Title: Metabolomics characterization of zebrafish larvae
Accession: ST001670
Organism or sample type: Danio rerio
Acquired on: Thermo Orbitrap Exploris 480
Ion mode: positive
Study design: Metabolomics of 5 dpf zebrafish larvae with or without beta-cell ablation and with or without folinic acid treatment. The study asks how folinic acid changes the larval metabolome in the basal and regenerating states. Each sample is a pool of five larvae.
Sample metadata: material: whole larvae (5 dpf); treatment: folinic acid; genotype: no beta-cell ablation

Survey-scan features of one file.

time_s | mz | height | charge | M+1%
167 | 850.517 | 1.2e5 | - | -
167 | 281.196 | 1.2e5 | - | -
167 | 219.113 | 1.2e5 | - | -
167 | 675.441 | 1.1e5 | 2 | 59
167 | 697.454 | 8.8e4 | 2 | 77
167 | 190.090 | 7.4e4 | - | -
167 | 274.165 | 7.2e4 | - | -
168 | 302.171 | 6.1e5 | - | -
168 | 159.113 | 4.1e5 | - | -
168 | 285.221 | 2.2e5 | - | -
168 | 85.076 | 2.1e5 | - | -
168 | 260.149 | 1.9e5 | - | -
168 | 245.059 | 1.6e5 | - | -
168 | 93.062 | 1.5e5 | - | -
168 | 719.467 | 1.4e5 | 2 | 68
168 | 348.127 | 1.3e5 | - | -
168 | 189.123 | 1.2e5 | - | -
168 | 333.144 | 8.8e4 | - | -
168 | 281.086 | 8.2e4 | - | -
168 | 176.070 | 8.0e4 | - | -
168 | 320.190 | 7.9e4 | - | -
168 | 221.092 | 7.6e4 | - | -
168 | 422.238 | 7.3e4 | - | -
169 | 309.052 | 4.4e5 | - | -
169 | 366.202 | 3.6e5 | - | -
169 | 820.476 | 3.3e5 | 1 | 53
169 | 222.070 | 3.2e5 | - | -
169 | 876.538 | 3.0e5 | 1 | 53
169 | 428.312 | 2.4e5 | - | -
169 | 269.085 | 2.1e5 | - | -
169 | 448.190 | 1.8e5 | - | -
169 | 247.111 | 1.7e5 | - | -
169 | 565.138 | 1.6e5 | - | -
169 | 225.112 | 1.5e5 | - | -
169 | 296.170 | 1.5e5 | - | -
169 | 552.293 | 1.4e5 | - | -
169 | 756.481 | 1.2e5 | - | -
169 | 165.091 | 1.2e5 | - | -
169 | 208.133 | 1.1e5 | - | -
169 | 180.066 | 1.0e5 | - | -
169 | 386.276 | 9.7e4 | - | -
169 | 576.338 | 9.4e4 | - | -
169 | 318.112 | 8.8e4 | - | -
169 | 374.211 | 7.7e4 | - | -
169 | 363.220 | 7.4e4 | - | -
169 | 834.489 | 7.1e4 | - | -
169 | 752.485 | 2.3e5 | 1 | 45
169 | 620.364 | 1.5e5 | - | -
169 | 841.715 | 1.3e5 | 1 | 56
169 | 447.182 | 1.2e5 | - | -
169 | 254.160 | 1.1e5 | - | -
169 | 741.481 | 1.1e5 | 2 | 68
169 | 297.080 | 1.1e5 | - | -
169 | 430.301 | 1.0e5 | - | -
169 | 117.102 | 7.5e4 | - | -
170 | 536.253 | 4.2e5 | 1 | 30
170 | 315.174 | 3.8e5 | 1 | 25
170 | 286.102 | 3.1e5 | - | -
170 | 239.103 | 2.3e5 | - | -
170 | 245.138 | 2.1e5 | - | -
170 | 814.523 | 1.8e5 | 1 | 56
170 | 288.219 | 1.8e5 | - | -
170 | 547.194 | 1.8e5 | - | -
170 | 272.259 | 1.6e5 | - | -
170 | 801.685 | 1.4e5 | 1 | 59
170 | 201.112 | 1.2e5 | - | -
170 | 674.439 | 1.2e5 | - | -
170 | 205.159 | 1.0e5 | - | -
170 | 780.481 | 9.6e4 | - | -
170 | 354.058 | 9.6e4 | - | -
170 | 702.470 | 9.6e4 | - | -
170 | 248.095 | 9.4e4 | - | -
170 | 479.345 | 8.4e4 | - | -
170 | 207.102 | 8.3e4 | - | -
170 | 763.492 | 7.4e4 | - | -
171 | 198.149 | 6.0e5 | - | -
171 | 216.159 | 5.6e5 | - | -
171 | 200.164 | 5.5e5 | - | -
171 | 324.138 | 4.5e5 | - | -
171 | 422.384 | 3.3e5 | 1 | 25
171 | 298.101 | 2.9e5 | - | -
171 | 270.191 | 2.6e5 | - | -
171 | 580.147 | 2.5e5 | - | -
171 | 209.138 | 1.9e5 | - | -
171 | 476.149 | 1.6e5 | - | -
171 | 268.089 | 1.6e5 | - | -
171 | 333.173 | 1.4e5 | - | -
171 | 459.146 | 1.4e5 | - | -
171 | 708.422 | 1.2e5 | - | -
171 | 863.565 | 1.1e5 | - | -
171 | 356.132 | 1.1e5 | - | -
171 | 71.031 | 1.0e5 | - | -
171 | 316.112 | 9.6e4 | - | -
171 | 405.357 | 9.3e4 | - | -
171 | 478.164 | 8.4e4 | - | -
171 | 204.123 | 8.3e4 | - | -
171 | 648.423 | 7.4e4 | - | -
171 | 887.564 | 5.5e5 | - | -
171 | 705.590 | 4.0e5 | - | -
171 | 361.331 | 3.7e5 | 1 | 24
